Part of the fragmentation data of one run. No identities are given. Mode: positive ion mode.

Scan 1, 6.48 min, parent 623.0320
1) [289.9315] 4
2) [325.2055] 6
3) [331.9460] 9
4) [351.9518] 6
5) [353.9470] 4
6) [393.9639] 15
7) [413.9718] 9
8) [415.9674] 10
9) [455.9820] 15
10) [457.9801] 5
11) [475.9893] 16
12) [477.9846] 31
13) [478.9830] 4
14) [540.0039] 82
15) [541.0066] 9
16) [558.0142] 27
17) [623.0322] 100

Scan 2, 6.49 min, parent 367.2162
1) [93.0422] 26
2) [105.0441] 35
3) [107.0593] 43
4) [109.0737] 26
5) [119.0594] 23
6) [121.0783] 19
7) [131.0626] 19
8) [133.0765] 49
9) [145.0799] 18
10) [147.0958] 56
11) [157.0807] 23
12) [159.0971] 26
13) [161.1107] 21
14) [185.1142] 20
15) [307.1905] 30
16) [309.2081] 22
17) [327.2194] 36
18) [367.2160] 100

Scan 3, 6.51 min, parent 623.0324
1) [289.9315] 5
2) [331.9446] 10
3) [351.9517] 7
4) [353.9485] 4
5) [393.9635] 16
6) [395.9602] 4
7) [413.9718] 10
8) [415.9664] 11
9) [455.9824] 17
10) [457.9802] 5
11) [475.9904] 19
12) [477.9857] 30
13) [540.0038] 74
14) [541.0067] 9
15) [558.0156] 25
16) [623.0322] 100

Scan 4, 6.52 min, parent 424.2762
1) [81.0405] 4
2) [90.9491] 3
3) [93.0416] 3
4) [105.0427] 5
5) [119.0605] 4
6) [135.0929] 5
7) [143.0646] 3
8) [144.0790] 3
9) [149.0684] 3
10) [189.0860] 5
11) [291.1511] 3
12) [317.2288] 5
13) [329.2320] 3
14) [355.2433] 12
15) [373.2568] 14
16) [383.2163] 6
17) [421.3281] 7
18) [424.2773] 100

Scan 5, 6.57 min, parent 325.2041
1) [79.0236] 7
2) [81.0406] 5
3) [95.0586] 7
4) [105.0432] 12
5) [107.0584] 8
6) [119.0588] 5
7) [135.0402] 5
8) [143.0627] 6
9) [145.0814] 5
10) [161.1144] 8
11) [171.0979] 10
12) [173.1124] 10
13) [185.1172] 7
14) [186.2026] 19
15) [187.2029] 5
16) [282.3069] 6
17) [286.2419] 6
18) [325.2046] 100

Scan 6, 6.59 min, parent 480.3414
1) [98.0694] 6
2) [154.9886] 4
3) [308.3209] 100
4) [309.3242] 25
5) [326.3318] 15
6) [327.3360] 5
7) [480.3406] 8

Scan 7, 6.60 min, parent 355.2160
1) [93.0398] 5
2) [105.0433] 3
3) [117.0465] 6
4) [119.0596] 4
5) [131.0604] 10
6) [145.0792] 8
7) [147.0574] 3
8) [147.0964] 5
9) [157.0803] 3
10) [159.0953] 3
11) [161.1108] 3
12) [171.0984] 3
13) [174.9691] 2
14) [203.1621] 3
15) [216.1683] 2
16) [353.1633] 3
17) [353.2027] 5
18) [355.2157] 100

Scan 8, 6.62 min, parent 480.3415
1) [98.9573] 5
2) [154.9890] 6
3) [173.0018] 4
4) [308.3206] 100
5) [309.3242] 26
6) [326.3311] 13
7) [327.3336] 4
8) [480.3414] 9

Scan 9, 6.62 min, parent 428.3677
1) [84.9994] 61
2) [86.0027] 3
3) [144.0798] 11
4) [267.2555] 5
5) [369.2915] 19
6) [370.2955] 5
7) [428.3680] 100

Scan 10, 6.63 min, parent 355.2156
1) [91.0262] 6
2) [105.0429] 8
3) [107.0575] 5
4) [131.0624] 5
5) [133.0795] 6
6) [145.0778] 7
7) [159.0960] 5
8) [310.3362] 100
9) [311.3389] 21
10) [355.2129] 12

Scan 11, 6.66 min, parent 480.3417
1) [98.9561] 5
2) [154.9883] 6
3) [184.0556] 6
4) [308.3209] 100
5) [309.3245] 32
6) [326.3334] 14
7) [327.3337] 5
8) [406.3032] 5
9) [480.3431] 13

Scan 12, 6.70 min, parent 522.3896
1) [86.0675] 15
2) [104.0804] 70
3) [124.9755] 33
4) [166.0424] 7
5) [181.0072] 26
6) [184.0546] 94
7) [185.0577] 5
8) [240.0847] 37
9) [522.3892] 100

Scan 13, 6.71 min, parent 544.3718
1) [104.0801] 24
2) [146.9606] 12
3) [485.2968] 100
4) [486.2989] 23
5) [487.2986] 6
6) [544.3699] 14

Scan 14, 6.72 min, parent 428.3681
1) [84.9994] 100
2) [86.0030] 4
3) [144.0795] 13
4) [267.2555] 5
5) [369.2920] 20
6) [428.3679] 93

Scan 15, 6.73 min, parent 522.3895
1) [86.0676] 14
2) [104.0804] 70
3) [105.0848] 6
4) [124.9761] 30
5) [166.0419] 6
6) [181.0069] 24
7) [184.0546] 90
8) [185.0571] 4
9) [224.0876] 4
10) [240.0853] 31
11) [519.2585] 4
12) [522.3901] 100

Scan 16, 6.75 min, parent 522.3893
1) [86.0674] 15
2) [104.0807] 88
3) [105.0837] 8
4) [124.9761] 33
5) [166.0440] 6
6) [181.0078] 33
7) [184.0545] 100
8) [185.0590] 4
9) [240.0847] 33
10) [341.1711] 11
11) [522.3894] 94

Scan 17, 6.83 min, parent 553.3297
1) [133.0778] 35
2) [143.0633] 41
3) [145.0788] 34
4) [157.0795] 51
5) [169.0813] 52
6) [171.0969] 54
7) [183.0976] 39
8) [195.0996] 39
9) [196.1061] 39
10) [197.1136] 47
11) [207.0997] 38
12) [209.1158] 35
13) [211.1318] 100
14) [221.1173] 33
15) [223.1324] 35
16) [235.1325] 33
17) [237.1487] 43
18) [553.3285] 64

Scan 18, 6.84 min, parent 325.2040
1) [93.0400] 11
2) [98.9491] 15
3) [105.0412] 7
4) [109.0776] 9
5) [119.0597] 11
6) [131.0630] 6
7) [145.0778] 16
8) [147.0947] 10
9) [156.0714] 8
10) [157.0809] 9
11) [159.0974] 12
12) [169.0826] 8
13) [183.0981] 14
14) [198.1178] 7
15) [208.1123] 7
16) [209.0754] 8
17) [229.0313] 7
18) [325.2026] 100

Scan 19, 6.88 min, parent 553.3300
1) [105.0431] 38
2) [107.0599] 31
3) [133.0782] 44
4) [143.0632] 43
5) [145.0789] 52
6) [157.0806] 65
7) [169.0807] 55
8) [171.0970] 51
9) [181.0827] 59
10) [183.0989] 43
11) [197.1149] 52
12) [207.0989] 30
13) [211.1327] 98
14) [223.1289] 30
15) [235.1335] 33
16) [237.1492] 33
17) [496.3042] 100
18) [553.3250] 47

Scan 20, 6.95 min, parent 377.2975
1) [123.0560] 11
2) [179.1239] 100
3) [180.1275] 12
4) [377.2975] 27

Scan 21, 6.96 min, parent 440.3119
1) [124.0115] 2
2) [125.0217] 2
3) [130.0066] 1
4) [152.0467] 9
5) [153.0523] 1
6) [163.0761] 1
7) [166.0634] 2
8) [176.0846] 1
9) [194.0983] 2
10) [222.1310] 2
11) [236.1471] 2
12) [360.3153] 6
13) [361.3186] 2
14) [362.2947] 1
15) [376.3119] 19
16) [377.3139] 5
17) [425.2867] 3
18) [440.3117] 100

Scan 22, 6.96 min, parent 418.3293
1) [108.0216] 13
2) [336.3168] 44
3) [337.3206] 11
4) [354.3284] 100
5) [355.3324] 23

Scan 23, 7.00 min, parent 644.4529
1) [104.0803] 41
2) [132.0787] 15
3) [262.2393] 2
4) [264.2561] 8
5) [280.2508] 4
6) [325.2039] 6
7) [327.2189] 5
8) [339.1841] 3
9) [341.1995] 5
10) [500.4785] 4
11) [502.4943] 9
12) [503.4985] 3
13) [518.4893] 4
14) [519.4962] 2
15) [520.5066] 12
16) [521.5073] 4
17) [641.4146] 2
18) [644.4518] 100

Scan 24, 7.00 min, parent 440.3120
1) [95.0588] 2
2) [97.0733] 2
3) [124.0140] 4
4) [152.0474] 9
5) [161.0775] 3
6) [161.1108] 2
7) [163.0825] 3
8) [166.0629] 3
9) [194.0946] 2
10) [222.1332] 2
11) [360.3109] 5
12) [362.2931] 3
13) [376.3133] 20
14) [377.3107] 4
15) [421.2620] 12
16) [422.2623] 2
17) [425.2918] 5
18) [440.3113] 100

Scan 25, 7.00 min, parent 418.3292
1) [108.0210] 15
2) [110.0179] 5
3) [131.0612] 4
4) [336.3168] 52
5) [337.3199] 11
6) [354.3280] 100
7) [355.3317] 28
8) [361.1941] 5
9) [399.2834] 12

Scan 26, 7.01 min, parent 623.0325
1) [289.9315] 5
2) [291.9274] 4
3) [331.9439] 9
4) [351.9519] 6
5) [353.9482] 4
6) [373.9563] 4
7) [393.9641] 18
8) [395.9604] 4
9) [413.9711] 11
10) [415.9661] 10
11) [455.9828] 14
12) [457.9790] 5
13) [475.9898] 19
14) [477.9857] 28
15) [540.0038] 79
16) [541.0057] 8
17) [558.0159] 26
18) [623.0316] 100

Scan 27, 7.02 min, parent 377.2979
1) [107.0585] 10
2) [121.0769] 8
3) [123.0557] 84
4) [124.0594] 11
5) [133.0780] 8
6) [135.0568] 9
7) [147.0955] 9
8) [179.1246] 79
9) [180.1261] 11
10) [293.1662] 15
11) [310.3006] 15
12) [311.1784] 31
13) [311.3051] 12
14) [321.2333] 69
15) [322.2373] 14
16) [329.1912] 13
17) [359.2903] 10
18) [377.2984] 100

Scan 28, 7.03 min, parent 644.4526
1) [104.0808] 36
2) [262.2394] 26
3) [264.2545] 64
4) [265.2598] 19
5) [280.2497] 27
6) [325.2025] 38
7) [327.2201] 32
8) [339.1827] 21
9) [341.1989] 27
10) [500.4791] 41
11) [502.4957] 86
12) [503.4997] 29
13) [518.4919] 43
14) [519.4968] 22
15) [520.5070] 89
16) [521.5121] 30
17) [641.4222] 25
18) [644.4524] 100

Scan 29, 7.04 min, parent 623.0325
1) [269.9252] 4
2) [289.9309] 6
3) [325.2037] 5
4) [331.9433] 10
5) [351.9512] 7
6) [353.9479] 4
7) [373.9550] 5
8) [393.9642] 19
9) [413.9723] 11
10) [415.9669] 11
11) [455.9828] 17
12) [457.9781] 6
13) [475.9899] 17
14) [477.9858] 33
15) [540.0045] 81
16) [541.0078] 8
17) [558.0150] 30
18) [623.0321] 100

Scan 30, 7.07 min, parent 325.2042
1) [91.0254] 5
2) [95.0554] 5
3) [105.0451] 6
4) [107.0593] 5
5) [110.9482] 5
6) [119.0631] 6
7) [121.0773] 7
8) [133.0796] 7
9) [145.0835] 5
10) [146.9898] 5
11) [147.0931] 4
12) [157.0833] 5
13) [161.1164] 8
14) [171.0935] 4
15) [180.0785] 4
16) [243.1241] 4
17) [259.0851] 5
18) [325.2043] 100

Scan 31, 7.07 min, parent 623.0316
1) [269.9248] 4
2) [289.9321] 5
3) [325.2043] 36
4) [331.9445] 8
5) [351.9507] 6
6) [393.9638] 16
7) [413.9706] 10
8) [415.9678] 10
9) [455.9822] 15
10) [457.9789] 5
11) [473.3132] 5
12) [475.9904] 15
13) [477.9859] 28
14) [478.9851] 4
15) [540.0042] 79
16) [541.0078] 8
17) [558.0156] 26
18) [623.0316] 100

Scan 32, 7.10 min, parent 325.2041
1) [93.0419] 9
2) [95.0572] 5
3) [105.0459] 11
4) [121.0787] 8
5) [132.0659] 5
6) [133.0778] 16
7) [169.0791] 6
8) [171.0967] 6
9) [189.1403] 5
10) [199.1300] 5
11) [213.1428] 5
12) [225.0608] 5
13) [225.1464] 5
14) [242.0678] 4
15) [249.0826] 6
16) [269.0992] 4
17) [323.1848] 8
18) [325.2028] 100

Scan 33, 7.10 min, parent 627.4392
1) [325.2039] 100
2) [326.2083] 24
3) [327.2186] 18
4) [624.0349] 13

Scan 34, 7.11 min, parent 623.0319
1) [289.9305] 5
2) [325.2040] 12
3) [331.9453] 8
4) [351.9529] 5
5) [353.9470] 4
6) [393.9630] 17
7) [413.9705] 10
8) [415.9665] 10
9) [455.9826] 15
10) [457.9790] 6
11) [475.9901] 15
12) [477.9859] 31
13) [540.0043] 84
14) [541.0066] 10
15) [558.0157] 24
16) [623.0314] 100

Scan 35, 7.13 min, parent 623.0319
1) [289.9317] 4
2) [325.2036] 4
3) [331.9443] 8
4) [351.9497] 6
5) [393.9634] 17
6) [413.9702] 10
7) [415.9667] 10
8) [455.9826] 14
9) [457.9778] 4
10) [475.9892] 17
11) [477.9853] 30
12) [540.0045] 80
13) [541.0060] 9
14) [558.0151] 30
15) [623.0308] 100

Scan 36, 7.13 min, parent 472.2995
1) [97.0740] 6
2) [121.0761] 3
3) [145.0784] 7
4) [147.0939] 5
5) [157.0793] 3
6) [171.0974] 7
7) [315.2182] 3
8) [369.3479] 4
9) [375.2438] 3
10) [412.2760] 67
11) [413.2801] 22
12) [419.3303] 3
13) [437.3324] 4
14) [455.3473] 9
15) [472.2993] 100

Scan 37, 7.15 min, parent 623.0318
1) [289.9304] 4
2) [331.9445] 7
3) [351.9520] 6
4) [353.9475] 4
5) [393.9637] 14
6) [413.9717] 8
7) [415.9667] 11
8) [455.9829] 15
9) [457.9780] 5
10) [475.9886] 13
11) [477.9856] 27
12) [540.0042] 80
13) [541.0072] 8
14) [558.0148] 24
15) [623.0323] 100

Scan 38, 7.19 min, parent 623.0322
1) [331.9434] 9
2) [351.9510] 7
3) [393.9638] 13
4) [413.9701] 10
5) [415.9666] 9
6) [455.9831] 13
7) [457.9795] 6
8) [475.9903] 17
9) [477.9858] 28
10) [540.0039] 74
11) [541.0062] 8
12) [558.0152] 23
13) [623.0322] 100

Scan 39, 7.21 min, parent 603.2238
1) [482.2076] 6
2) [483.2156] 7
3) [497.1947] 7
4) [498.2019] 59
5) [499.2087] 72
6) [500.2145] 30
7) [501.2224] 11
8) [516.2122] 8
9) [520.2087] 9
10) [526.1978] 10
11) [527.2047] 78
12) [528.2081] 33
13) [529.2134] 18
14) [543.2018] 12
15) [544.2076] 13
16) [545.2131] 6
17) [548.2067] 6
18) [603.2231] 100

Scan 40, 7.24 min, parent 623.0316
1) [289.9317] 4
2) [331.9448] 8
3) [351.9518] 6
4) [393.9634] 15
5) [413.9714] 11
6) [415.9668] 11
7) [455.9832] 14
8) [457.9771] 5
9) [475.9902] 15
10) [477.9858] 30
11) [478.9866] 4
12) [540.0043] 77
13) [541.0074] 10
14) [558.0154] 25
15) [623.0315] 100

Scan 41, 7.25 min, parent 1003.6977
1) [371.2046] 4
2) [373.1922] 10
3) [376.3096] 6
4) [513.3374] 100
5) [514.3440] 23
6) [515.3417] 10
7) [653.3439] 19
8) [654.3432] 8
9) [655.3560] 6
10) [683.5331] 5
11) [695.5261] 7
12) [696.5242] 5
13) [909.5353] 7
14) [910.5435] 5
15) [921.5430] 8
16) [922.5504] 13
17) [966.6126] 5
18) [984.6068] 5

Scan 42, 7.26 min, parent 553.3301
1) [121.0758] 33
2) [133.0777] 40
3) [143.0628] 31
4) [145.0794] 30
5) [157.0800] 46
6) [169.0815] 45
7) [171.0974] 57
8) [181.0817] 34
9) [183.0988] 33
10) [196.1070] 57
11) [197.1133] 48
12) [209.1138] 30
13) [211.1317] 100
14) [225.1487] 33
15) [237.1492] 37
16) [263.1305] 31
17) [319.1954] 43
18) [553.3290] 72

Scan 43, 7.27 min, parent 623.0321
1) [289.9309] 5
2) [329.9491] 4
3) [331.9449] 8
4) [351.9518] 6
5) [353.9462] 4
6) [393.9644] 16
7) [413.9700] 10
8) [415.9662] 8
9) [455.9823] 13
10) [457.9787] 5
11) [475.9892] 17
12) [477.9850] 30
13) [540.0046] 71
14) [541.0082] 9
15) [558.0153] 26
16) [623.0319] 100

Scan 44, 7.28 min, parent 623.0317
1) [289.9308] 5
2) [290.9150] 4
3) [329.9473] 4
4) [331.9435] 9
5) [351.9518] 6
6) [373.9568] 4
7) [393.9638] 18
8) [413.9701] 11
9) [415.9664] 10
10) [455.9826] 15
11) [457.9792] 5
12) [475.9891] 19
13) [477.9852] 32
14) [540.0042] 87
15) [541.0058] 9
16) [558.0149] 30
17) [623.0313] 100

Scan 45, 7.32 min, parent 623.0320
1) [289.9306] 4
2) [331.9442] 8
3) [351.9521] 6
4) [393.9634] 17
5) [413.9704] 10
6) [415.9663] 11
7) [455.9827] 15
8) [457.9776] 5
9) [475.9906] 17
10) [477.9859] 30
11) [540.0037] 82
12) [541.0072] 10
13) [558.0157] 23
14) [623.0317] 100

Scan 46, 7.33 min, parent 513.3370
1) [86.0655] 3
2) [104.0800] 21
3) [124.9732] 5
4) [175.1336] 3
5) [184.0518] 15
6) [200.0772] 5
7) [211.1328] 3
8) [325.2116] 5
9) [333.1881] 3
10) [341.1949] 4
11) [361.2022] 4
12) [411.1830] 3
13) [453.3108] 4
14) [510.3139] 3
15) [510.3989] 6
16) [511.3351] 3
17) [511.3865] 9
18) [513.3392] 100

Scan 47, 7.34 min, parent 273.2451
1) [81.0404] 38
2) [93.0423] 45
3) [95.0577] 73
4) [105.0430] 23
5) [107.0593] 100
6) [109.0752] 75
7) [121.0768] 83
8) [123.0922] 43
9) [133.0780] 21
10) [135.0942] 48
11) [137.1092] 24
12) [147.0950] 32
13) [149.1105] 73
14) [161.1120] 29
15) [163.1275] 95
16) [177.1447] 41
17) [203.1624] 29
18) [217.1785] 22

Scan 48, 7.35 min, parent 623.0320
1) [269.9251] 4
2) [290.9149] 4
3) [331.9457] 8
4) [351.9528] 6
5) [373.9573] 4
6) [393.9641] 16
7) [413.9701] 10
8) [415.9673] 11
9) [455.9829] 15
10) [457.9790] 4
11) [475.9915] 16
12) [477.9852] 32
13) [478.9796] 4
14) [540.0048] 77
15) [541.0065] 7
16) [558.0152] 26
17) [623.0320] 100

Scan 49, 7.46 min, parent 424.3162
1) [109.0233] 1
2) [136.0500] 6
3) [148.0519] 1
4) [150.0665] 5
5) [151.0727] 1
6) [178.1005] 3
7) [206.1345] 2
8) [220.1517] 3
9) [248.1837] 1
10) [290.2343] 1
11) [346.3015] 1
12) [358.2999] 1
13) [360.3150] 15
14) [361.3187] 4
15) [409.2932] 3
16) [410.2971] 1
17) [422.3015] 3
18) [424.3162] 100

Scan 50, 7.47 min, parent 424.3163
1) [109.0251] 1
2) [136.0501] 7
3) [137.0541] 1
4) [148.0518] 1
5) [150.0674] 5
6) [178.1007] 2
7) [206.1348] 2
8) [220.1510] 2
9) [248.1831] 1
10) [290.2314] 1
11) [325.2024] 1
12) [346.3000] 1
13) [358.2981] 2
14) [360.3152] 17
15) [361.3167] 3
16) [409.2916] 3
17) [422.2989] 4
18) [424.3162] 100

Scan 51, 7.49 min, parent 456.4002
1) [84.9992] 65
2) [144.0804] 12
3) [295.2873] 3
4) [397.3242] 15
5) [398.3282] 5
6) [456.3999] 100

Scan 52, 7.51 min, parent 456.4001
1) [84.9993] 68
2) [86.0030] 6
3) [144.0795] 8
4) [397.3242] 16
5) [398.3261] 5
6) [456.4000] 100

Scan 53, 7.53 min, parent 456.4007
1) [84.9995] 94
2) [86.0035] 5
3) [144.0796] 16
4) [397.3258] 15
5) [398.3271] 5
6) [456.4001] 100

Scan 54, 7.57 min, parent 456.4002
1) [84.9994] 100
2) [86.0004] 5
3) [87.0050] 4
4) [131.0622] 5
5) [144.0850] 10
6) [159.0952] 5
7) [173.0859] 12
8) [182.0928] 5
9) [336.3146] 9
10) [363.2136] 5
11) [397.3233] 24
12) [398.3274] 9
13) [456.4015] 99

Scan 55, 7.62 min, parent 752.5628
1) [93.0430] 5
2) [105.0450] 7
3) [107.0582] 4
4) [119.0619] 5
5) [129.0299] 5
6) [133.0768] 6
7) [147.0961] 6
8) [184.0563] 22
9) [203.1617] 11
10) [269.2133] 7
11) [294.3025] 8
12) [307.2942] 8
13) [361.2654] 100
14) [362.2692] 33
15) [392.2840] 25
16) [393.2898] 6
17) [611.5375] 10
18) [612.5432] 5

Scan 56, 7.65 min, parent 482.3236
1) [105.0436] 4
2) [139.9925] 3
3) [184.0565] 3
4) [194.0622] 6
5) [210.1675] 11
6) [236.1146] 3
7) [306.1908] 3
8) [341.1648] 3
9) [346.2979] 5
10) [360.3138] 25
11) [361.3143] 4
12) [376.3114] 7
13) [377.3127] 4
14) [418.3214] 42
15) [419.3267] 14
16) [422.2976] 3
17) [467.3035] 6
18) [482.3246] 100

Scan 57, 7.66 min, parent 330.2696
1) [81.0401] 50
2) [93.0422] 67
3) [95.0584] 85
4) [105.0431] 79
5) [107.0594] 95
6) [109.0751] 93
7) [119.0599] 92
8) [121.0768] 74
9) [123.0927] 53
10) [133.0772] 55
11) [135.0938] 77
12) [147.0943] 75
13) [149.1119] 60
14) [161.1131] 54
15) [175.1280] 65
16) [271.2301] 46
17) [288.2568] 47
18) [330.2698] 100

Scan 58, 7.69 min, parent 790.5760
1) [86.0677] 8
2) [146.9600] 39
3) [184.0548] 22
4) [585.5237] 16
5) [586.5278] 8
6) [607.5058] 34
7) [608.5092] 15
8) [609.5186] 4
9) [731.5007] 100
10) [732.5052] 54
11) [733.5093] 17
12) [734.5164] 5
13) [790.5754] 59

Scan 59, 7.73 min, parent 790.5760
1) [86.0681] 14
2) [146.9594] 32
3) [184.0549] 100
4) [585.5194] 23
5) [586.5209] 6
6) [607.5115] 22
7) [608.5120] 10
8) [609.5210] 6
9) [731.4999] 90
10) [732.5040] 52
11) [733.5125] 16
12) [734.5078] 5
13) [790.5765] 63

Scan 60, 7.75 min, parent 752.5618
1) [95.0566] 7
2) [121.0770] 7
3) [129.0336] 7
4) [133.0782] 7
5) [184.0541] 25
6) [203.1615] 14
7) [269.2125] 8
8) [294.3054] 10
9) [307.2897] 18
10) [308.2920] 7
11) [361.2655] 100
12) [362.2684] 38
13) [392.2838] 33
14) [393.2873] 12
15) [611.5374] 9
16) [612.5431] 7
17) [749.4600] 7
18) [752.5670] 6

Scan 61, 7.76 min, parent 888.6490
1) [104.0802] 48
2) [184.0544] 25
3) [368.0446] 10
4) [482.3573] 39
5) [483.3629] 8
6) [502.4920] 12
7) [510.3895] 28
8) [511.3892] 10
9) [518.4894] 6
10) [520.5049] 30
11) [521.5135] 9
12) [587.5485] 11
13) [701.6031] 10
14) [702.6072] 5
15) [870.6363] 9
16) [871.6481] 7
17) [886.6339] 7
18) [888.6487] 100

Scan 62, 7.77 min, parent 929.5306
1) [184.0555] 5
2) [300.2788] 1
3) [368.0433] 1
4) [451.2516] 2
5) [506.3551] 1
6) [566.5475] 7
7) [567.5457] 2
8) [653.3149] 8
9) [654.3223] 3
10) [655.3270] 1
11) [679.3240] 4
12) [680.3436] 2
13) [731.4933] 3
14) [767.4777] 2
15) [790.5810] 3
16) [791.5807] 2
17) [873.5274] 1
18) [929.5293] 100

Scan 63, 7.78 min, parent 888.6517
1) [104.0802] 41
2) [184.0540] 30
3) [368.0418] 6
4) [482.3562] 26
5) [483.3575] 8
6) [502.4975] 9
7) [510.3881] 30
8) [511.3882] 5
9) [518.4875] 5
10) [520.5056] 30
11) [521.5064] 11
12) [587.5479] 6
13) [629.4437] 5
14) [701.6052] 7
15) [702.6142] 5
16) [870.6446] 7
17) [886.6249] 5
18) [888.6504] 100

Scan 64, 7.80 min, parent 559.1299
1) [85.0701] 1
2) [97.0346] 1
3) [173.1115] 1
4) [175.1304] 1
5) [181.1051] 1
6) [184.0559] 1
7) [225.0455] 2
8) [227.0257] 1
9) [232.1909] 1
10) [343.1852] 3
11) [355.1768] 2
12) [358.0617] 2
13) [457.2982] 1
14) [498.3575] 1
15) [556.3516] 3
16) [556.4201] 1
17) [557.3583] 3
18) [559.1282] 100

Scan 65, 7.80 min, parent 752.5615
1) [95.0572] 5
2) [119.0618] 6
3) [129.0303] 5
4) [135.0925] 5
5) [147.0969] 6
6) [161.1117] 6
7) [184.0546] 21
8) [203.1624] 11
9) [269.2143] 5
10) [294.3059] 9
11) [307.2891] 12
12) [330.2688] 7
13) [361.2652] 100
14) [362.2708] 25
15) [363.2704] 4
16) [392.2850] 29
17) [393.2869] 8
18) [611.5389] 7

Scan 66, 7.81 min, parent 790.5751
1) [86.0672] 7
2) [146.9595] 31
3) [184.0551] 100
4) [185.0585] 5
5) [585.5247] 14
6) [586.5295] 12
7) [587.5385] 4
8) [607.5080] 40
9) [608.5092] 20
10) [731.5026] 92
11) [732.5053] 51
12) [733.5198] 15
13) [734.5104] 5
14) [788.6564] 5
15) [790.5768] 57

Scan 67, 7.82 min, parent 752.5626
1) [95.0570] 4
2) [97.0369] 5
3) [119.0631] 4
4) [133.0777] 6
5) [184.0542] 24
6) [185.0580] 6
7) [203.1622] 14
8) [269.2133] 6
9) [294.3019] 11
10) [301.2004] 7
11) [307.2874] 12
12) [361.2647] 100
13) [362.2700] 27
14) [363.2779] 5
15) [392.2864] 26
16) [393.2894] 6
17) [611.5367] 8
18) [612.5398] 4

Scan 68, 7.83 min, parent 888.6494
1) [104.0804] 55
2) [184.0550] 37
3) [350.0312] 8
4) [368.0425] 8
5) [482.3585] 34
6) [483.3574] 11
7) [502.4964] 11
8) [510.3875] 29
9) [511.3952] 11
10) [518.4929] 6
11) [520.5090] 31
12) [521.5057] 6
13) [544.3214] 7
14) [587.5505] 8
15) [701.6112] 12
16) [870.6433] 10
17) [871.6387] 7
18) [888.6508] 100

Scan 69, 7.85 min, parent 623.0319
1) [289.9310] 4
2) [290.9145] 4
3) [331.9448] 10
4) [351.9526] 6
5) [393.9651] 16
6) [395.9604] 4
7) [413.9698] 11
8) [415.9657] 12
9) [455.9831] 17
10) [457.9799] 6
11) [475.9893] 19
12) [477.9859] 32
13) [540.0043] 77
14) [541.0048] 9
15) [558.0156] 25
16) [623.0322] 100

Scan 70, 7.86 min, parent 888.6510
1) [104.0808] 58
2) [184.0550] 23
3) [350.0322] 5
4) [368.0416] 9
5) [482.3566] 26
6) [483.3584] 13
7) [502.4934] 12
8) [510.3916] 28
9) [511.3896] 8
10) [518.4938] 7
11) [520.5054] 20
12) [521.5081] 9
13) [587.5506] 7
14) [701.6110] 10
15) [702.6113] 8
16) [870.6477] 10
17) [886.6291] 7
18) [888.6510] 100

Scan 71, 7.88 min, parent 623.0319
1) [289.9315] 5
2) [329.9492] 4
3) [331.9446] 10
4) [351.9517] 6
5) [353.9460] 4
6) [393.9636] 19
7) [413.9706] 11
8) [415.9666] 10
9) [455.9839] 14
10) [457.9771] 4
11) [475.9895] 17
12) [477.9846] 30
13) [540.0039] 80
14) [541.0067] 9
15) [558.0150] 25
16) [623.0313] 100

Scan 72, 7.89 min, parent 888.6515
1) [104.0803] 57
2) [184.0548] 36
3) [305.9687] 6
4) [350.0288] 5
5) [368.0460] 6
6) [482.3553] 26
7) [483.3588] 9
8) [502.4969] 9
9) [510.3892] 31
10) [511.3925] 7
11) [520.5052] 25
12) [521.5082] 12
13) [587.5541] 9
14) [701.6082] 8
15) [702.6148] 6
16) [870.6329] 6
17) [886.6246] 6
18) [888.6510] 100

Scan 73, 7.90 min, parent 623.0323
1) [289.9324] 5
2) [325.2040] 5
3) [331.9441] 10
4) [351.9520] 7
5) [393.9641] 19
6) [413.9726] 11
7) [415.9660] 12
8) [455.9822] 16
9) [457.9803] 5
10) [475.9897] 20
11) [477.9861] 33
12) [540.0044] 88
13) [541.0074] 10
14) [558.0140] 25
15) [623.0322] 100

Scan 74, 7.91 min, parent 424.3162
1) [135.0929] 2
2) [136.0486] 3
3) [137.0586] 9
4) [145.0784] 2
5) [149.1111] 2
6) [169.0518] 2
7) [173.0754] 6
8) [191.0877] 11
9) [192.0927] 2
10) [192.1162] 4
11) [213.1107] 2
12) [267.1637] 2
13) [295.1914] 2
14) [360.3154] 9
15) [361.3205] 4
16) [409.2888] 3
17) [410.2859] 2
18) [424.3157] 100

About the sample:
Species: Sarcophyton glaucum
MS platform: maXis
Genotype: clade F
Latitude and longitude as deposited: 7.70 N, 134.56 E
Material: soft coral tissue, dried
Method: C18 reverse phase, ESI positive, maXis
Extract: dichloromethane-methanol (1:1)
Dataset: Sarcophyton coral samples from Palau
